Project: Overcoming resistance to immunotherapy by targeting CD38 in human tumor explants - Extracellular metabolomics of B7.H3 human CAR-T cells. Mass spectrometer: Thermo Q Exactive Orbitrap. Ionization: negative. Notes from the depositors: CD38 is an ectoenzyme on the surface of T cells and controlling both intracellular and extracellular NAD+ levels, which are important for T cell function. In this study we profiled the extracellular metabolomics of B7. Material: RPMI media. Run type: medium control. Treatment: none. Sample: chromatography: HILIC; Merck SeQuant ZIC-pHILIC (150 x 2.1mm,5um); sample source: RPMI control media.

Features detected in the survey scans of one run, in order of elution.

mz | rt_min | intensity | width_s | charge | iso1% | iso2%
122.044 | 2.32 | 4.0e5 | 23 | - | - | -
93.034 | 2.32 | 2.6e5 | 25 | - | - | -
206.082 | 2.32 | 2.5e5 | 31 | - | - | -
253.046 | 2.33 | 9.4e5 | 22 | 1 | 13 | -
491.105 | 2.33 | 5.5e5 | 18 | - | - | -
497.092 | 2.33 | 4.4e5 | 20 | - | - | -
184.097 | 2.33 | 3.6e5 | 28 | - | - | -
336.976 | 2.33 | 3.2e5 | 22 | - | - | -
177.075 | 2.33 | 3.0e5 | 28 | - | - | -
347.017 | 2.33 | 2.7e5 | 23 | - | - | -
259.033 | 2.35 | 1.0e6 | 24 | 1 | 15 | -
202.108 | 2.35 | 4.0e5 | 27 | - | - | -
134.048 | 2.35 | 3.1e5 | 18 | - | - | -
106.041 | 2.37 | 2.4e6 | 5 | - | - | -
122.036 | 2.37 | 2.1e6 | 6 | - | - | -
148.051 | 2.37 | 1.8e6 | 6 | - | - | -
145.052 | 2.37 | 1.6e6 | 5 | - | - | -
100.985 | 2.37 | 1.4e6 | 247 | - | - | -
134.036 | 2.37 | 1.3e6 | 7 | 1 | 15 | -
137.035 | 2.37 | 1.2e6 | 14 | - | - | -
131.036 | 2.37 | 1.2e6 | 6 | - | - | -
232.924 | 2.37 | 1.1e6 | 6 | - | - | -
125.035 | 2.37 | 9.3e5 | 5 | - | - | -
95.025 | 2.37 | 9.0e5 | 5 | - | - | -
135.061 | 2.37 | 8.8e5 | 23 | - | - | -
133.041 | 2.37 | 7.8e5 | 23 | - | - | -
179.057 | 2.37 | 7.7e5 | 5 | - | - | -
111.020 | 2.37 | 7.4e5 | 5 | - | - | -
150.067 | 2.37 | 7.3e5 | 6 | - | - | -
118.041 | 2.37 | 6.9e5 | 10 | - | - | -
124.051 | 2.37 | 6.8e5 | 5 | - | - | -
166.062 | 2.37 | 6.7e5 | 8 | - | - | -
139.051 | 2.37 | 6.5e5 | 5 | - | - | -
113.035 | 2.37 | 6.5e5 | 5 | - | - | -
83.025 | 2.37 | 6.5e5 | 5 | - | - | -
161.046 | 2.37 | 6.3e5 | 5 | - | - | -
157.052 | 2.37 | 6.3e5 | 13 | - | - | -
107.025 | 2.37 | 6.3e5 | 6 | - | - | -
135.060 | 2.37 | 6.2e5 | 25 | - | - | -
119.025 | 2.37 | 6.0e5 | 5 | - | - | -
171.067 | 2.37 | 5.7e5 | 14 | - | - | -
123.020 | 2.37 | 5.5e5 | 5 | - | - | -
82.041 | 2.37 | 5.4e5 | 5 | - | - | -
122.024 | 2.37 | 5.3e5 | 29 | - | - | -
127.051 | 2.37 | 5.0e5 | 7 | - | - | -
112.040 | 2.37 | 4.8e5 | 17 | - | - | -
120.056 | 2.37 | 4.6e5 | 16 | - | - | -
105.046 | 2.37 | 4.5e5 | 23 | - | - | -
114.019 | 2.37 | 4.2e5 | 5 | - | - | -
91.030 | 2.37 | 4.2e5 | 14 | - | - | -
97.040 | 2.37 | 4.2e5 | 5 | - | - | -
96.009 | 2.37 | 3.7e5 | 6 | - | - | -
154.062 | 2.37 | 3.6e5 | 7 | - | - | -
115.003 | 2.37 | 3.3e5 | 14 | - | - | -
176.046 | 2.37 | 3.1e5 | 15 | - | - | -
135.020 | 2.37 | 3.1e5 | 12 | - | - | -
153.030 | 2.37 | 2.9e5 | 6 | - | - | -
167.057 | 2.37 | 2.9e5 | 6 | - | - | -
172.051 | 2.37 | 2.5e5 | 5 | - | - | -
135.066 | 2.37 | 2.4e5 | 9 | - | - | -
115.051 | 2.37 | 2.4e5 | 12 | - | - | -
145.014 | 2.39 | 5.4e5 | 14 | - | - | -
229.022 | 2.39 | 5.0e5 | 23 | - | - | -
232.064 | 2.39 | 3.0e5 | 27 | - | - | -
238.054 | 2.41 | 1.2e6 | 25 | - | - | -
136.053 | 2.41 | 7.6e5 | 5 | 1 | 14 | -
150.043 | 2.41 | 7.3e5 | 24 | - | - | -
123.045 | 2.41 | 5.8e5 | 10 | - | - | -
419.002 | 2.41 | 2.7e5 | 24 | - | - | -
176.071 | 2.43 | 2.5e6 | 28 | - | - | -
112.985 | 2.45 | 1.8e6 | 12 | - | - | -
199.007 | 2.45 | 1.3e6 | 16 | 1 | 9 | -
107.036 | 2.45 | 1.3e6 | 5 | - | - | -
135.051 | 2.45 | 8.3e5 | 20 | - | - | -
191.082 | 2.45 | 3.7e5 | 16 | - | - | -
179.056 | 2.45 | 3.2e5 | 5 | - | - | -
91.022 | 2.47 | 1.3e6 | 5 | - | - | -
167.046 | 2.47 | 8.0e5 | 28 | - | - | -
135.051 | 2.47 | 7.2e5 | 13 | - | - | -
152.035 | 2.47 | 4.9e5 | 19 | - | - | -
140.035 | 2.47 | 2.7e5 | 29 | - | - | -
108.045 | 2.47 | 2.7e5 | 24 | - | - | -
162.894 | 2.49 | 6.7e5 | 12 | - | - | -
164.891 | 2.49 | 2.5e5 | 10 | - | - | -
116.907 | 2.51 | 1.6e6 | 10 | - | - | -
118.904 | 2.51 | 1.5e6 | 8 | - | - | -
160.897 | 2.51 | 6.9e5 | 10 | - | - | -
137.024 | 2.51 | 3.1e5 | 19 | - | - | -
143.035 | 2.51 | 2.8e5 | 16 | - | - | -
149.001 | 2.53 | 1.8e6 | 10 | 1 | 5 | -
120.901 | 2.53 | 5.6e5 | 10 | - | - | -
113.024 | 2.53 | 4.4e5 | 14 | - | - | -
228.033 | 2.55 | 6.0e5 | 19 | - | - | -
138.019 | 2.57 | 3.6e5 | 26 | - | - | -
164.035 | 2.57 | 2.7e5 | 16 | - | - | -
171.012 | 2.59 | 2.3e6 | 14 | 1 | 6 | 5
241.073 | 2.59 | 5.9e5 | 17 | 1 | 17 | -
182.082 | 2.59 | 3.9e5 | 29 | - | - | -
74.991 | 2.59 | 3.3e5 | 12 | - | - | -
227.997 | 2.59 | 2.6e5 | 10 | - | - | -
151.040 | 2.59 | 2.5e5 | 31 | - | - | -
80.965 | 2.60 | 4.6e5 | 224 | - | - | -
92.021 | 2.60 | 2.7e5 | 12 | - | - | -
179.046 | 2.62 | 3.3e5 | 39 | - | - | -
172.098 | 2.62 | 2.8e5 | 31 | - | - | -
169.014 | 2.64 | 2.6e5 | 10 | - | - | -
129.019 | 2.66 | 1.5e6 | 9 | - | - | -
197.009 | 2.66 | 2.6e5 | 16 | - | - | -
239.019 | 2.68 | 6.8e5 | 14 | - | - | -
165.055 | 2.68 | 5.7e5 | 19 | - | - | -
214.048 | 2.68 | 4.5e5 | 23 | - | - | -
116.928 | 2.68 | 2.8e5 | 51 | - | - | -
131.071 | 2.70 | 6.1e5 | 27 | - | - | -
373.065 | 2.70 | 5.4e5 | 17 | - | - | -
194.905 | 2.70 | 5.3e5 | 35 | - | - | -
83.014 | 2.70 | 5.1e5 | 12 | - | - | -
393.041 | 2.70 | 3.2e5 | 16 | - | - | -
192.075 | 2.70 | 2.6e5 | 16 | - | - | -
374.058 | 2.70 | 2.6e5 | 13 | - | - | -
154.998 | 2.78 | 9.2e5 | 10 | 1 | 6 | -
200.092 | 2.78 | 3.8e5 | 27 | - | - | -
385.140 | 2.78 | 2.7e5 | 13 | - | - | -
298.913 | 2.78 | 2.5e5 | 101 | - | - | -
74.025 | 2.80 | 7.3e5 | 26 | - | - | -
321.091 | 2.80 | 4.8e5 | 27 | 1 | 24 | -
212.056 | 2.80 | 4.0e5 | 23 | - | - | -
209.093 | 2.80 | 3.3e5 | 16 | - | - | -
217.035 | 2.82 | 5.5e5 | 14 | - | - | -
204.051 | 2.82 | 3.1e5 | 14 | - | - | -
242.012 | 2.84 | 1.2e6 | 13 | 1 | 12 | -
193.062 | 2.84 | 3.2e5 | 20 | - | - | -
226.017 | 2.86 | 2.1e6 | 12 | - | - | -
144.030 | 2.86 | 1.2e6 | 16 | - | - | -
211.072 | 2.86 | 4.3e5 | 16 | - | - | -
241.119 | 2.86 | 2.6e5 | 30 | - | - | -
139.007 | 2.88 | 2.1e6 | 15 | 1 | 4 | 6
105.019 | 2.88 | 8.0e5 | 13 | - | - | -
136.040 | 2.88 | 4.2e5 | 21 | - | - | -
158.082 | 2.89 | 2.0e6 | 28 | 1 | 8 | -
84.009 | 2.89 | 6.6e5 | 24 | - | - | -
258.920 | 2.89 | 5.2e5 | 116 | - | - | -
128.035 | 2.91 | 2.7e6 | 13 | 1 | 6 | -
163.051 | 2.91 | 3.5e5 | 32 | - | - | -
109.029 | 2.93 | 6.8e5 | 10 | - | - | -
209.045 | 2.93 | 6.2e5 | 20 | 1 | 19 | -
194.049 | 2.93 | 3.0e5 | 17 | - | - | -
185.045 | 2.93 | 2.7e5 | 22 | - | - | -
101.061 | 2.95 | 2.7e6 | 20 | 1 | 6 | -
87.009 | 2.95 | 9.1e5 | 9 | - | - | -
116.035 | 2.95 | 7.9e5 | 13 | - | - | -
223.072 | 2.95 | 4.9e5 | 29 | - | - | -
178.042 | 2.95 | 3.2e5 | 17 | - | - | -
91.055 | 2.95 | 3.0e5 | 16 | - | - | -
126.002 | 2.95 | 2.9e5 | 15 | - | - | -
123.056 | 2.97 | 2.0e6 | 19 | 1 | 7 | -
153.067 | 2.97 | 8.1e5 | 28 | - | - | -
225.051 | 2.97 | 6.0e5 | 16 | - | - | -
156.066 | 2.97 | 4.8e5 | 22 | - | - | -
122.967 | 2.97 | 3.9e5 | 146 | - | - | -
247.045 | 2.97 | 3.0e5 | 15 | - | - | -
225.040 | 2.97 | 2.6e5 | 32 | - | - | -
125.035 | 2.99 | 2.1e6 | 16 | 1 | 7 | -
188.092 | 2.99 | 3.1e5 | 23 | - | - | -
249.087 | 2.99 | 2.5e5 | 24 | - | - | -
178.061 | 2.99 | 2.4e5 | 21 | - | - | -
247.028 | 3.01 | 2.9e5 | 10 | - | - | -
178.057 | 3.01 | 2.7e5 | 16 | - | - | -
144.045 | 3.03 | 6.8e5 | 18 | - | - | -
200.032 | 3.03 | 6.7e5 | 15 | - | - | -
258.007 | 3.03 | 4.5e5 | 12 | - | - | -
203.001 | 3.03 | 3.2e5 | 12 | - | - | -
209.009 | 3.03 | 2.5e5 | 15 | - | - | -
230.639 | 3.03 | 2.4e5 | 17 | - | - | -
241.082 | 3.05 | 1.1e6 | 14 | 1 | 13 | -
209.056 | 3.05 | 1.1e6 | 35 | - | - | -
181.061 | 3.05 | 1.0e6 | 30 | - | - | -
188.035 | 3.05 | 9.1e5 | 16 | - | - | -
423.122 | 3.05 | 8.6e5 | 30 | - | - | -
165.019 | 3.05 | 3.9e5 | 24 | - | - | -
357.061 | 3.05 | 3.4e5 | 20 | 1 | 37 | -
297.025 | 3.05 | 2.6e5 | 10 | - | - | -
172.025 | 3.07 | 4.3e5 | 14 | - | - | -
186.040 | 3.07 | 3.8e5 | 15 | - | - | -
595.139 | 3.09 | 3.3e5 | 10 | 1 | 33 | -
165.078 | 3.11 | 8.3e5 | 9 | 1 | 10 | -
195.041 | 3.11 | 5.6e5 | 15 | - | - | -
162.056 | 3.11 | 5.4e5 | 29 | - | - | -
288.054 | 3.11 | 2.4e5 | 16 | - | - | -
245.092 | 3.13 | 4.2e5 | 18 | - | - | -
777.182 | 3.13 | 3.2e5 | 12 | - | - | -
353.067 | 3.14 | 1.6e6 | 15 | - | - | -
328.151 | 3.14 | 1.4e6 | 28 | - | - | -
682.210 | 3.14 | 5.9e5 | 17 | - | - | -
357.050 | 3.14 | 3.3e5 | 14 | - | - | -
293.106 | 3.14 | 3.2e5 | 22 | - | - | -
121.052 | 3.14 | 2.9e5 | 14 | - | - | -
148.051 | 3.14 | 2.8e5 | 17 | - | - | -
211.057 | 3.14 | 2.7e5 | 30 | - | - | -
132.056 | 3.14 | 2.5e5 | 12 | - | - | -
320.125 | 3.14 | 2.4e5 | 29 | - | - | -
353.071 | 3.16 | 2.2e6 | 15 | - | - | -
353.019 | 3.16 | 8.0e5 | 15 | - | - | -
88.264 | 3.16 | 5.5e5 | 16 | - | - | -
110.024 | 3.16 | 4.8e5 | 15 | - | - | -
139.051 | 3.16 | 4.4e5 | 20 | - | - | -
353.227 | 3.16 | 2.8e5 | 16 | - | - | -
162.903 | 3.16 | 2.5e5 | 7 | - | - | -
729.089 | 3.18 | 2.3e6 | 13 | 1 | 48 | 17
365.081 | 3.18 | 4.7e5 | 20 | 1 | 19 | -
177.018 | 3.18 | 4.1e5 | 14 | - | - | -
205.035 | 3.18 | 4.0e5 | 22 | - | - | -
648.999 | 3.18 | 2.9e5 | 16 | 1 | 43 | -
527.013 | 3.18 | 2.5e5 | 21 | 1 | 36 | -
117.055 | 3.20 | 2.3e6 | 9 | - | - | -
526.185 | 3.20 | 3.8e5 | 39 | - | - | -
233.045 | 3.20 | 3.1e5 | 10 | - | - | -
79.957 | 3.20 | 3.0e5 | 16 | - | - | -
683.213 | 3.20 | 2.9e5 | 10 | - | - | -
176.038 | 3.22 | 1.4e6 | 18 | 1 | 11 | -
260.049 | 3.22 | 7.8e5 | 15 | 1 | 19 | -
198.040 | 3.22 | 7.1e5 | 16 | - | - | -
161.045 | 3.22 | 5.8e5 | 24 | - | - | -
369.043 | 3.22 | 5.4e5 | 30 | 1 | 23 | -
226.017 | 3.22 | 3.4e5 | 13 | - | - | -
329.155 | 3.22 | 3.3e5 | 20 | - | - | -
228.931 | 3.22 | 2.7e5 | 120 | - | - | -
79.955 | 3.22 | 2.6e5 | 14 | - | - | -
154.014 | 3.24 | 1.3e6 | 12 | - | - | -
415.023 | 3.24 | 6.1e5 | 16 | - | - | -
391.004 | 3.24 | 5.6e5 | 16 | - | - | -
122.036 | 3.24 | 3.8e5 | 10 | - | - | -
285.025 | 3.24 | 2.9e5 | 14 | - | - | -
123.902 | 3.26 | 3.9e5 | 35 | - | - | -
83.014 | 3.28 | 2.3e6 | 9 | 1 | 4 | -
705.160 | 3.28 | 1.3e6 | 16 | 1 | 40 | 18
214.035 | 3.28 | 3.0e5 | 13 | - | - | -
189.067 | 3.30 | 1.1e6 | 27 | 2 | 19 | -
223.024 | 3.30 | 8.9e5 | 21 | - | - | -
199.024 | 3.30 | 4.8e5 | 27 | - | - | -
256.046 | 3.30 | 2.5e5 | 30 | - | - | -
565.122 | 3.30 | 2.5e5 | 21 | - | - | -
96.985 | 3.30 | 2.4e5 | 197 | - | - | -
242.012 | 3.36 | 6.4e5 | 14 | 1 | 17 | -
379.143 | 3.38 | 6.1e5 | 38 | - | - | -
300.108 | 3.38 | 2.8e5 | 16 | - | - | -
166.998 | 3.40 | 2.3e6 | 14 | 1 | 8 | -
257.030 | 3.40 | 8.9e5 | 15 | - | - | -
264.087 | 3.40 | 4.6e5 | 20 | 1 | 20 | -
237.051 | 3.40 | 3.0e5 | 41 | - | - | -
232.924 | 3.40 | 3.0e5 | 6 | - | - | -
135.945 | 3.40 | 2.5e5 | 123 | - | - | -
152.986 | 3.40 | 2.5e5 | 10 | - | - | -
117.019 | 3.41 | 7.4e5 | 19 | - | - | -
217.035 | 3.41 | 5.8e5 | 15 | - | - | -
144.066 | 3.41 | 5.4e5 | 24 | - | - | -
161.009 | 3.41 | 4.3e5 | 10 | - | - | -
203.002 | 3.41 | 3.6e5 | 12 | - | - | -
71.014 | 3.41 | 3.4e5 | 50 | - | - | -
135.030 | 3.43 | 9.3e5 | 12 | - | - | -
124.991 | 3.47 | 6.3e5 | 10 | - | - | -
232.064 | 3.47 | 5.7e5 | 23 | - | - | -
168.030 | 3.49 | 4.2e5 | 19 | - | - | -
218.996 | 3.49 | 2.7e5 | 12 | - | - | -
139.076 | 3.51 | 2.9e5 | 13 | - | - | -
193.061 | 3.59 | 6.1e5 | 29 | - | - | -
284.041 | 3.59 | 4.9e5 | 21 | - | - | -
348.120 | 3.59 | 2.9e5 | 31 | - | - | -
87.045 | 3.61 | 1.7e6 | 20 | 1 | 4 | -
255.088 | 3.61 | 1.5e6 | 23 | 1 | 15 | -
203.019 | 3.61 | 5.7e5 | 17 | - | - | -
119.035 | 3.61 | 2.8e5 | 36 | - | - | -
147.030 | 3.61 | 2.7e5 | 26 | - | - | -
325.020 | 3.61 | 2.5e5 | 17 | - | - | -
111.020 | 3.63 | 1.4e6 | 19 | - | - | -
227.067 | 3.63 | 9.4e5 | 16 | 1 | 12 | -
111.056 | 3.63 | 5.9e5 | 16 | - | - | -
126.019 | 3.63 | 4.3e5 | 19 | - | - | -
299.040 | 3.63 | 3.6e5 | 24 | - | - | -
212.002 | 3.63 | 2.6e5 | 13 | - | - | -
124.004 | 3.69 | 5.5e5 | 5 | - | - | -
165.055 | 3.69 | 3.6e5 | 19 | - | - | -
147.066 | 3.69 | 3.3e5 | 23 | - | - | -
357.044 | 3.69 | 2.6e5 | 21 | - | - | -
248.973 | 3.69 | 2.5e5 | 189 | - | - | -
357.101 | 3.73 | 2.3e6 | 34 | - | - | -
211.072 | 3.73 | 2.1e6 | 16 | - | - | -
145.014 | 3.73 | 2.1e6 | 30 | - | - | -
243.050 | 3.73 | 7.6e5 | 21 | 1 | 13 | -
221.030 | 3.73 | 4.7e5 | 24 | - | - | -
122.061 | 3.73 | 3.8e5 | 16 | - | - | -
313.056 | 3.73 | 2.8e5 | 28 | - | - | -
178.047 | 3.74 | 2.0e6 | 27 | 2 | 25 | -
151.051 | 3.74 | 1.5e6 | 57 | 1 | 8 | -
194.045 | 3.74 | 1.5e6 | 13 | 1 | 11 | -
166.051 | 3.74 | 1.1e6 | 15 | 1 | 10 | 17
138.056 | 3.74 | 1.1e6 | 24 | - | - | -
345.126 | 3.74 | 5.8e5 | 10 | - | - | -
248.997 | 3.74 | 5.8e5 | 17 | - | - | -
350.017 | 3.74 | 3.4e5 | 13 | - | - | -
190.048 | 3.74 | 2.7e5 | 15 | - | - | -
398.090 | 3.74 | 2.7e5 | 12 | - | - | -
204.033 | 3.76 | 2.2e6 | 20 | 1 | 11 | -
124.004 | 3.76 | 1.1e6 | 9 | - | - | -
247.045 | 3.76 | 5.5e5 | 23 | - | - | -
306.079 | 3.76 | 3.1e5 | 9 | - | - | -
251.912 | 3.76 | 2.7e5 | 15 | - | - | -
109.040 | 3.78 | 1.5e6 | 19 | - | - | -
121.052 | 3.78 | 6.7e5 | 8 | - | - | -
149.047 | 3.78 | 5.4e5 | 16 | - | - | -
136.051 | 3.78 | 5.3e5 | 7 | - | - | -
122.036 | 3.78 | 5.3e5 | 6 | - | - | -
163.062 | 3.78 | 4.9e5 | 7 | - | - | -
134.036 | 3.78 | 4.5e5 | 6 | - | - | -
148.051 | 3.78 | 4.5e5 | 6 | - | - | -
95.025 | 3.78 | 4.3e5 | 5 | - | - | -
359.042 | 3.78 | 4.1e5 | 10 | - | - | -
203.002 | 3.78 | 4.1e5 | 14 | - | - | -
110.036 | 3.78 | 3.7e5 | 5 | - | - | -
133.052 | 3.78 | 3.4e5 | 8 | - | - | -
82.041 | 3.78 | 3.4e5 | 7 | - | - | -
175.062 | 3.78 | 2.9e5 | 7 | - | - | -
124.051 | 3.78 | 2.8e5 | 10 | - | - | -
97.040 | 3.78 | 2.8e5 | 6 | - | - | -
91.030 | 3.78 | 2.5e5 | 7 | - | - | -
115.003 | 3.80 | 9.8e5 | 17 | - | - | -
73.029 | 3.80 | 9.7e5 | 12 | - | - | -
128.017 | 3.80 | 3.2e5 | 21 | - | - | -
132.056 | 3.82 | 6.1e5 | 7 | - | - | -
232.119 | 3.82 | 5.0e5 | 32 | - | - | -
133.991 | 3.82 | 4.8e5 | 14 | - | - | -
177.022 | 3.84 | 1.4e6 | 21 | - | - | -
162.960 | 3.84 | 4.1e5 | 140 | - | - | -
83.014 | 3.84 | 3.7e5 | 13 | - | - | -
210.088 | 3.84 | 3.4e5 | 33 | - | - | -
158.028 | 3.84 | 2.4e5 | 21 | - | - | -
99.009 | 3.86 | 2.8e6 | 12 | 1 | 5 | -
182.046 | 3.86 | 1.0e6 | 28 | 1 | 10 | -
180.030 | 3.86 | 8.9e5 | 25 | 1 | 10 | -
126.056 | 3.86 | 6.0e5 | 21 | - | - | -
136.040 | 3.86 | 5.4e5 | 28 | - | - | -
358.104 | 3.86 | 4.4e5 | 31 | - | - | -
164.035 | 3.86 | 4.3e5 | 29 | - | - | -
228.051 | 3.88 | 9.4e5 | 35 | 1 | 15 | -
204.051 | 3.88 | 3.3e5 | 27 | - | - | -
174.077 | 3.88 | 3.2e5 | 27 | - | - | -
393.112 | 3.88 | 2.6e5 | 42 | - | - | -
125.035 | 3.90 | 5.7e5 | 19 | - | - | -
185.009 | 3.92 | 8.4e5 | 20 | - | - | -
218.067 | 3.94 | 7.1e5 | 14 | - | - | -
194.049 | 3.94 | 6.3e5 | 17 | - | - | -
474.136 | 3.94 | 3.3e5 | 12 | - | - | -
198.991 | 3.94 | 2.9e5 | 16 | - | - | -
248.056 | 3.96 | 4.5e5 | 21 | - | - | -
224.020 | 3.96 | 3.8e5 | 13 | - | - | -
277.056 | 3.96 | 3.1e5 | 18 | - | - | -
145.052 | 4.01 | 2.4e5 | 8 | - | - | -
124.059 | 4.05 | 2.1e6 | 13 | 1 | 5 | -
333.091 | 4.05 | 1.8e6 | 36 | 1 | 20 | -
76.970 | 4.05 | 1.6e6 | 73 | - | - | -
355.074 | 4.05 | 4.8e5 | 25 | - | - | -
437.013 | 4.05 | 4.2e5 | 32 | - | - | -
597.168 | 4.05 | 3.2e5 | 15 | 1 | 27 | -
127.003 | 4.07 | 1.9e6 | 22 | - | - | -
169.061 | 4.07 | 1.8e6 | 23 | 1 | 7 | -
589.161 | 4.07 | 1.2e6 | 22 | 1 | 30 | -
115.040 | 4.07 | 6.1e5 | 27 | - | - | -
222.077 | 4.07 | 6.1e5 | 24 | 1 | 15 | -
232.924 | 4.07 | 4.5e5 | 7 | - | - | -
196.025 | 4.07 | 4.0e5 | 31 | - | - | -
258.061 | 4.07 | 3.9e5 | 33 | - | - | -
533.113 | 4.07 | 3.8e5 | 22 | 1 | 23 | -
229.082 | 4.07 | 3.7e5 | 15 | - | - | -
122.048 | 4.07 | 3.4e5 | 25 | - | - | -
116.050 | 4.07 | 2.9e5 | 15 | - | - | -
212.002 | 4.09 | 2.1e6 | 13 | 1 | 10 | 5
157.077 | 4.09 | 8.2e5 | 35 | - | - | -
400.112 | 4.09 | 4.3e5 | 33 | - | - | -
241.046 | 4.09 | 4.0e5 | 21 | - | - | -
93.046 | 4.09 | 3.4e5 | 30 | - | - | -
188.035 | 4.09 | 2.9e5 | 18 | - | - | -
154.064 | 4.09 | 2.5e5 | 20 | - | - | -
188.092 | 4.11 | 4.2e5 | 31 | - | - | -
429.027 | 4.11 | 3.2e5 | 33 | - | - | -
152.035 | 4.11 | 3.1e5 | 46 | - | - | -
108.033 | 4.11 | 2.5e5 | 30 | - | - | -
455.023 | 4.11 | 2.4e5 | 27 | - | - | -
249.062 | 4.13 | 2.4e6 | 14 | 1 | 11 | -
230.066 | 4.13 | 1.9e6 | 14 | 1 | 13 | -
170.045 | 4.13 | 1.4e6 | 30 | 1 | 9 | -
247.033 | 4.13 | 8.3e5 | 25 | - | - | -
181.995 | 4.13 | 7.1e5 | 16 | - | - | -
186.040 | 4.13 | 6.6e5 | 23 | - | - | -
383.091 | 4.13 | 4.9e5 | 35 | 1 | 23 | -
198.954 | 4.13 | 4.9e5 | 160 | - | - | -
486.135 | 4.13 | 4.7e5 | 12 | - | - | -
167.046 | 4.13 | 4.5e5 | 33 | - | - | -
135.031 | 4.13 | 3.8e5 | 12 | - | - | -
291.097 | 4.13 | 3.5e5 | 32 | - | - | -
161.045 | 4.15 | 7.1e5 | 25 | - | - | -
123.061 | 4.15 | 2.7e5 | 29 | - | - | -
